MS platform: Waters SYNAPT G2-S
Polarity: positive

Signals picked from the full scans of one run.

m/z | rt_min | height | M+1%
663.451 | 0.57 | 5.4e3 | -
271.059 | 0.61 | 2.0e5 | -
173.083 | 0.61 | 1.6e4 | -
188.107 | 0.61 | 6.7e3 | -
204.138 | 0.61 | 4.2e3 | -
167.106 | 0.61 | 3.1e3 | -
144.084 | 0.63 | 8.2e4 | 9
313.070 | 0.63 | 2.4e4 | -
225.054 | 0.63 | 1.4e4 | -
202.122 | 0.63 | 1.0e4 | -
214.122 | 0.63 | 8.8e3 | -
255.064 | 0.64 | 6.6e5 | 12
243.101 | 0.64 | 4.0e4 | -
123.044 | 0.64 | 3.7e4 | 6
285.075 | 0.64 | 3.5e4 | 15
190.122 | 0.64 | 2.8e4 | -
133.064 | 0.64 | 1.2e4 | -
107.049 | 0.64 | 1.1e4 | -
175.148 | 0.64 | 5.9e3 | -
227.070 | 0.64 | 4.5e3 | -
121.101 | 0.64 | 3.7e3 | -
234.148 | 0.66 | 2.0e5 | 13
269.080 | 0.66 | 1.2e4 | -
192.138 | 0.66 | 5.1e3 | -
176.107 | 0.66 | 5.1e3 | -
251.161 | 0.66 | 4.5e3 | -
301.070 | 0.66 | 4.1e3 | -
247.090 | 0.66 | 4.0e3 | 18
148.075 | 0.66 | 3.8e3 | -
271.059 | 0.68 | 5.1e4 | -
230.117 | 0.68 | 8.0e3 | 18
176.070 | 0.68 | 5.1e3 | -
193.049 | 0.68 | 4.7e3 | -
165.054 | 0.68 | 4.2e3 | -
112.075 | 0.68 | 3.2e3 | -
167.154 | 0.68 | 3.1e3 | -
191.118 | 0.69 | 1.1e5 | -
164.070 | 0.69 | 6.9e4 | -
174.091 | 0.69 | 1.6e4 | -
246.112 | 0.69 | 5.8e3 | -
250.144 | 0.69 | 4.4e3 | -
134.060 | 0.71 | 2.7e5 | -
106.065 | 0.71 | 1.7e4 | -
122.060 | 0.71 | 1.3e4 | -
110.060 | 0.71 | 1.0e4 | -
118.065 | 0.71 | 4.0e3 | -
116.049 | 0.71 | 3.5e3 | -
255.065 | 0.73 | 2.8e5 | 13
177.102 | 0.73 | 1.9e4 | -
351.016 | 0.73 | 1.6e4 | 14
162.055 | 0.75 | 7.0e4 | 8
304.299 | 0.75 | 8.6e3 | 23
441.200 | 0.75 | 7.9e3 | -
329.065 | 0.75 | 6.0e3 | -
107.049 | 0.75 | 3.9e3 | -
144.044 | 0.75 | 3.5e3 | -
165.138 | 0.75 | 3.3e3 | -
209.128 | 0.76 | 1.1e4 | -
140.070 | 0.76 | 3.3e3 | -
284.330 | 0.76 | 3.2e3 | -
275.091 | 0.76 | 3.1e3 | -
149.059 | 0.76 | 3.0e3 | -
285.075 | 0.78 | 4.3e4 | -
190.086 | 0.78 | 9.6e3 | -
234.123 | 0.78 | 5.6e3 | -
151.123 | 0.78 | 5.4e3 | -
172.075 | 0.78 | 4.7e3 | -
180.101 | 0.78 | 3.9e3 | -
203.118 | 0.78 | 3.7e3 | -
152.071 | 0.78 | 3.5e3 | -
122.060 | 0.80 | 1.2e5 | -
301.070 | 0.80 | 2.8e4 | -
144.102 | 0.80 | 1.9e4 | -
166.086 | 0.80 | 3.9e3 | -
123.091 | 0.80 | 3.5e3 | -
100.075 | 0.80 | 3.3e3 | -
162.091 | 0.80 | 2.9e3 | -
255.064 | 0.81 | 1.6e5 | 12
204.112 | 0.81 | 1.4e4 | -
181.085 | 0.81 | 4.4e3 | -
344.152 | 0.84 | 3.9e4 | 19
295.077 | 0.84 | 2.2e4 | -
166.050 | 0.84 | 1.4e4 | -
154.097 | 0.84 | 1.0e4 | -
219.137 | 0.84 | 6.5e3 | -
108.044 | 0.84 | 5.9e3 | -
184.108 | 0.84 | 5.1e3 | -
268.153 | 0.84 | 5.0e3 | -
137.107 | 0.84 | 5.0e3 | -
189.102 | 0.84 | 4.8e3 | -
196.169 | 0.84 | 4.8e3 | -
153.054 | 0.84 | 4.4e3 | -
235.108 | 0.84 | 4.2e3 | -
126.022 | 0.84 | 4.2e3 | -
191.106 | 0.84 | 4.0e3 | -
182.081 | 0.84 | 3.6e3 | -
180.113 | 0.84 | 3.4e3 | -
277.105 | 0.84 | 3.4e3 | -
316.120 | 0.84 | 3.4e3 | -
197.128 | 0.84 | 3.2e3 | -
310.165 | 0.84 | 3.2e3 | 32
178.086 | 0.84 | 3.0e3 | -
220.108 | 0.84 | 3.0e3 | -
242.174 | 0.84 | 3.0e3 | -
137.061 | 0.84 | 2.9e3 | -
166.098 | 0.84 | 2.9e3 | -
127.039 | 0.86 | 1.6e4 | -
237.123 | 0.86 | 7.9e3 | -
211.107 | 0.86 | 4.5e3 | -
220.063 | 0.86 | 4.1e3 | -
327.140 | 0.86 | 3.6e3 | -
226.180 | 0.86 | 3.3e3 | -
380.241 | 0.86 | 3.3e3 | -
250.093 | 0.86 | 3.1e3 | -
140.082 | 0.88 | 1.9e4 | 8
234.148 | 0.88 | 7.1e3 | 23
215.084 | 0.89 | 9.3e3 | 12
200.107 | 0.89 | 5.6e3 | -
279.083 | 0.89 | 5.1e3 | -
252.159 | 0.89 | 4.9e3 | -
301.064 | 0.89 | 4.4e3 | 11
223.106 | 0.91 | 3.8e3 | 11
300.216 | 0.96 | 7.7e3 | 18
153.066 | 0.98 | 6.4e4 | 7
760.218 | 0.98 | 3.6e3 | -
136.039 | 1.00 | 1.9e5 | 6
154.050 | 1.00 | 3.3e4 | 7
168.065 | 1.00 | 6.1e3 | -
758.219 | 1.00 | 5.9e3 | -
108.044 | 1.00 | 5.8e3 | -
684.200 | 1.03 | 6.9e3 | 64
759.219 | 1.03 | 5.0e3 | -
154.086 | 1.03 | 4.6e3 | -
298.096 | 1.07 | 4.0e3 | -
136.061 | 1.07 | 3.1e3 | -
175.047 | 1.11 | 7.7e3 | 9
409.182 | 1.11 | 3.9e3 | 23
425.156 | 1.11 | 3.6e3 | 25
486.501 | 1.13 | 3.5e3 | -
333.334 | 1.16 | 2.5e4 | -
183.113 | 1.16 | 5.4e3 | 20
514.533 | 1.18 | 5.4e3 | 42
458.470 | 1.18 | 5.0e3 | -
142.086 | 1.20 | 5.2e3 | 10
610.182 | 1.20 | 3.8e3 | -
334.337 | 1.21 | 3.0e3 | 12
304.299 | 1.23 | 5.1e3 | -
298.201 | 1.23 | 4.2e3 | 19
279.083 | 1.23 | 4.0e3 | 17
301.065 | 1.23 | 3.2e3 | 14
332.330 | 1.25 | 1.2e5 | -
360.362 | 1.25 | 7.7e4 | 24
181.097 | 1.25 | 8.0e3 | 11
215.085 | 1.25 | 6.9e3 | -
167.081 | 1.25 | 5.4e3 | 11
160.097 | 1.25 | 4.4e3 | -
199.107 | 1.25 | 4.3e3 | -
152.070 | 1.25 | 3.1e3 | -
150.055 | 1.27 | 2.4e4 | 19
122.060 | 1.27 | 5.7e3 | -
161.107 | 1.28 | 1.5e4 | 14
140.070 | 1.28 | 1.1e4 | 9
125.071 | 1.28 | 5.1e3 | -
167.092 | 1.30 | 5.3e4 | 7
211.118 | 1.30 | 2.6e4 | 11
130.086 | 1.30 | 1.5e4 | 6
139.097 | 1.30 | 1.0e4 | 7
122.071 | 1.30 | 6.4e3 | 9
134.071 | 1.30 | 2.9e3 | -
120.055 | 1.32 | 3.6e3 | -
246.133 | 1.32 | 3.4e3 | 17
330.013 | 1.32 | 3.3e3 | 16
283.050 | 1.33 | 3.7e3 | -
267.077 | 1.33 | 3.3e3 | 15
197.128 | 1.35 | 1.8e4 | -
212.103 | 1.35 | 5.9e3 | -
235.119 | 1.38 | 2.2e4 | 11
154.097 | 1.38 | 1.1e4 | 7
139.036 | 1.41 | 5.5e3 | 7
252.159 | 1.45 | 3.6e3 | 17
184.096 | 1.47 | 1.5e4 | 9
166.122 | 1.47 | 5.1e3 | 16
188.073 | 1.48 | 6.8e3 | 15
255.065 | 1.48 | 3.1e3 | 25
155.081 | 1.50 | 7.6e3 | -
133.043 | 1.50 | 3.3e3 | -
410.180 | 1.52 | 7.3e3 | 27
190.086 | 1.53 | 4.1e3 | 13
144.080 | 1.53 | 3.2e3 | -
486.502 | 1.53 | 3.1e3 | -
514.532 | 1.55 | 5.2e3 | -
210.185 | 1.55 | 3.0e3 | -
332.330 | 1.59 | 1.1e5 | -
360.362 | 1.59 | 7.2e4 | -
248.149 | 1.59 | 4.0e3 | 13
230.138 | 1.59 | 3.5e3 | -
425.156 | 1.60 | 2.9e3 | -
610.182 | 1.62 | 3.8e3 | 57
127.039 | 1.73 | 3.7e3 | -
758.219 | 1.73 | 3.4e3 | -
